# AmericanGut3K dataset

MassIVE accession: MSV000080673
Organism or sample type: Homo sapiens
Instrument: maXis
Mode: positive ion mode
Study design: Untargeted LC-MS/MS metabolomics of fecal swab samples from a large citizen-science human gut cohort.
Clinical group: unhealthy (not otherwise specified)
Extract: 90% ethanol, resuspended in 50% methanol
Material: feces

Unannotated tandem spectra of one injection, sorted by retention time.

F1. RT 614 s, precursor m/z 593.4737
main peaks, >25%:
593.4821
other peaks, <25%:
87.0461 114.0555 117.0917 200.1190 216.9335 225.0471 255.2257 290.9725 309.3396 310.3127 312.3046 409.1108 487.1666 525.2831 573.1375 576.5235 589.5433 590.3491 590.4004 590.5697 591.3602

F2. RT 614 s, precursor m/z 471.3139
main peaks, >25%:
126.0924 149.1310 213.0844 236.9934 307.2639 468.2623 468.4220 469.2005 469.3473 469.4260
other peaks, <25%:
281.1985 351.2120 427.2661 429.2854 429.3134 469.3186

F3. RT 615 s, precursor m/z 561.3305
main peaks, >25%:
559.3820 559.5154 561.3251
other peaks, <25%:
158.9645 183.0611 225.0367 282.2840 286.1058 286.9819 310.3123 323.1268 335.1836 349.0781 401.2149 444.1978 513.3611 515.3170 517.3301 558.4069 559.1655 559.2247 559.3119

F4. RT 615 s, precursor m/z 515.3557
main peaks, >25%:
515.3585
other peaks, <25%:
84.0435 151.1149 274.2714 311.1208 331.1257 351.0057 367.8005 421.8242 469.3227 471.2943 503.7266 510.4833 512.2361 512.4050 512.5189 513.5217

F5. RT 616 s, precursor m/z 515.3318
main peaks, >25%:
101.0614 180.8651 275.1151 276.1997 283.2577 317.2871 341.7766 345.0127 471.3305 509.5195 512.2299 512.5005 513.2872 513.3437 513.4963 513.5434 513.6203

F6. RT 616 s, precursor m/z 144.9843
main peaks, >25%:
121.9660 131.9622 144.9809
other peaks, <25%:
104.0444 122.9709 131.8842

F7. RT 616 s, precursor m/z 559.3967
main peaks, >25%:
106.9680 177.1141 206.1274 290.2784 451.2133 459.2940 461.3828 514.3468 515.3177 530.5589 556.4348 557.3502
other peaks, <25%:
124.0882 180.1119 255.1604 305.1833 411.2495 419.3363 469.3163 544.5198 556.3703 557.0335

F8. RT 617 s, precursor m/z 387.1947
main peaks, >25%:
385.2586 387.1987
other peaks, <25%:
84.0483 176.9877 241.1056 341.1951

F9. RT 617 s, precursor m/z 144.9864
main peaks, >25%:
121.9660 131.9621
other peaks, <25%:
103.9562 122.9678 123.9666

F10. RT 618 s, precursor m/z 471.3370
main peaks, >25%:
471.3309
other peaks, <25%:
133.1028 183.0413 286.2537 291.0763 337.0319 337.2283 363.1743 370.6725 398.2582 409.1532 416.9047 427.2654 456.6548 469.1978 469.3184

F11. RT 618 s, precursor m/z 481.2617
main peaks, >25%:
479.3247
other peaks, <25%:
124.9357 227.2067 255.2321 257.2431 311.1295 312.1357 342.3759 394.1784 405.3683 414.9582 441.4150 479.2455 479.5218 481.2614

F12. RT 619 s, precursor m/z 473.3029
main peaks, >25%:
471.3318 473.3063
other peaks, <25%:
82.9499 116.9941 201.1647 307.8026 335.2255 359.2036 427.3023 469.3326 471.2507 471.2700 471.4221

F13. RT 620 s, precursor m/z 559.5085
main peaks, >25%:
140.0448 241.1394 515.3153 556.2883 556.4008 557.4171 559.5112
other peaks, <25%:
115.1108 279.2762 280.1344 311.2909 325.0862 400.2461 425.0468 430.3470 457.2716 470.3076 488.3325 494.3134 513.3713 556.5052 557.3560

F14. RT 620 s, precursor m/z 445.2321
main peaks, >25%:
183.0674 201.1266 399.2361 443.2935 443.3358
other peaks, <25%:
230.1969 311.2584 341.1937 361.1896 371.2316 400.2350 402.0171

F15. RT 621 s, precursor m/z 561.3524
main peaks, >25%:
559.3793 559.5166
other peaks, <25%:
79.0487 158.9660 226.2214 282.2829 292.2181 303.1673 310.3102 322.2638 357.1950 457.2639 458.2569 505.1744 515.3140 516.3235 532.7302 556.7938 558.3917 558.5676 559.1862 559.4659

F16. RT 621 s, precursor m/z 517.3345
main peaks, >25%:
515.3554
other peaks, <25%:
285.2120 327.3969 449.2074 479.3341 486.2531 506.9309 514.8178 515.5239 517.3365

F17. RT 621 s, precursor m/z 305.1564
main peaks, >25%:
305.1528
other peaks, <25%:
123.1150 135.9695 138.9064 169.0683 220.9709 258.2415 263.8894 303.3043

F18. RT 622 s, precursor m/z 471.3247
main peaks, >25%:
237.2479 282.2895 283.1751 315.1539 348.2282 406.9877 426.4024 438.3333 438.4087 468.4347 469.1997 469.2321 469.3023

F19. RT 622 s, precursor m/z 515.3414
main peaks, >25%:
87.0425 107.0868 133.0630 218.9654 243.2928 283.2542 377.1729 399.2306 404.7133 407.1871 436.0786 468.3185 469.0172 469.3248 471.2720 488.3366 495.3873 512.2698 512.5129 513.3452 513.4092 513.5134

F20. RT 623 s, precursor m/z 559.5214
main peaks, >25%:
559.5167
other peaks, <25%:
87.0430 99.0504 145.0827 206.1502 312.2668 314.2684 380.2951 395.1726 401.2213 423.0152 457.2755 478.4365 496.9802 513.3481 515.2225 515.3195 515.3613 516.3226 556.3609 556.4118 557.4381

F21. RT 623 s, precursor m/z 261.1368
main peaks, >25%:
261.1332
other peaks, <25%:
260.2205

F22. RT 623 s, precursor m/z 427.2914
main peaks, >25%:
90.9780 135.0038 137.0955 165.0967 190.9722 222.9752 230.2456 257.1381 375.1554 389.9731 424.9998 425.2894

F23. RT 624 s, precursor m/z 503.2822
main peaks, >25%:
503.2852
other peaks, <25%:
83.0861 130.1446 155.1123 161.1252 168.0735 281.1171 298.9724 341.1854 358.1869 359.2079 391.1368 412.2817 433.1111 457.2733 458.1393 458.2805 459.2885 498.1927 501.2973 501.3269 501.3697

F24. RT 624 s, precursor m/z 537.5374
main peaks, >25%:
282.2803 299.3083 537.5389
other peaks, <25%:
80.9487 101.0710 145.0815 149.1357 178.0076 184.9250 236.8831 255.2482 275.2625 281.2982 283.2848 284.2784 284.7874 300.3132 302.3222 310.3176 479.3252 489.8147 534.4276

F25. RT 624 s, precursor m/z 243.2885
main peaks, >25%:
85.1025 243.2855
other peaks, <25%:
86.1015 107.9674 198.1419 216.1465

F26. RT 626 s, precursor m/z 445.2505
main peaks, >25%:
341.1950 399.2581 400.2386 443.2979 443.3360
other peaks, <25%:
227.1954 255.2304 317.2826 380.7980 404.9836 413.1150 420.9871 442.2598

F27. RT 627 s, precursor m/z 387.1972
main peaks, >25%:
385.2517 387.1953
other peaks, <25%:
80.9411 193.0802 219.0602 295.1859 318.9955 341.1614 341.1914 342.1926 384.9304

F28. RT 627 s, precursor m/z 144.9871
main peaks, >25%:
121.9656 131.9612
other peaks, <25%:
117.9519 122.9730 123.9623

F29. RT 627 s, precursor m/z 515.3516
main peaks, >25%:
515.3584
other peaks, <25%:
89.0601 189.1656 224.0910 256.2619 261.2570 397.2677 469.3316 471.7896 477.8244 490.5844 513.3325

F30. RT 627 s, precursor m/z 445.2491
main peaks, >25%:
399.2336 400.2388 443.3006 443.3197
other peaks, <25%:
90.9752 139.0731 190.9005 227.0412 353.2303 404.9753

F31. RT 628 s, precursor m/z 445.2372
main peaks, >25%:
399.2310 443.2946 443.3360
other peaks, <25%:
221.1113 225.1075 274.9731 295.1803 311.0072 367.2912 387.1935 399.2079 442.2904 443.2469

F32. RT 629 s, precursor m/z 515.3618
main peaks, >25%:
227.1955 263.2274 299.1578 336.2821 349.1830 408.7975 430.9770 469.3093 470.2398 471.3293 478.2999 490.9971 492.9066 512.3618 512.7839 513.3316 513.5090

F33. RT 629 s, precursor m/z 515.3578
main peaks, >25%:
515.3550
other peaks, <25%:
101.0626 107.9679 131.0681 161.0870 261.2549 324.9027 363.1783 395.2199 421.1054 465.3389 469.3085 507.1541 512.3747 513.3338 513.3743

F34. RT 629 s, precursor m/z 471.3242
main peaks, >25%:
471.3299
other peaks, <25%:
95.0854 116.0591 251.0478 282.0192 371.2338 427.2679 428.3050 429.2776 460.3240 463.9788 468.9024 468.9649 469.2065 469.2471 469.3156 469.3451 469.4169 469.8087

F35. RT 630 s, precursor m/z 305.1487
main peaks, >25%:
129.0348 154.1631 155.0674 195.0560 219.9511 289.1246

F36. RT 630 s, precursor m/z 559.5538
main peaks, >25%:
87.0417 183.9382 435.3912 457.2694 515.3101 537.3129
other peaks, <25%:
133.0877 453.3550 486.9443 495.0038 556.5292

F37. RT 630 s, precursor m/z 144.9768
main peaks, >25%:
121.9663
other peaks, <25%:
108.9458 122.9667 123.9652 131.9601
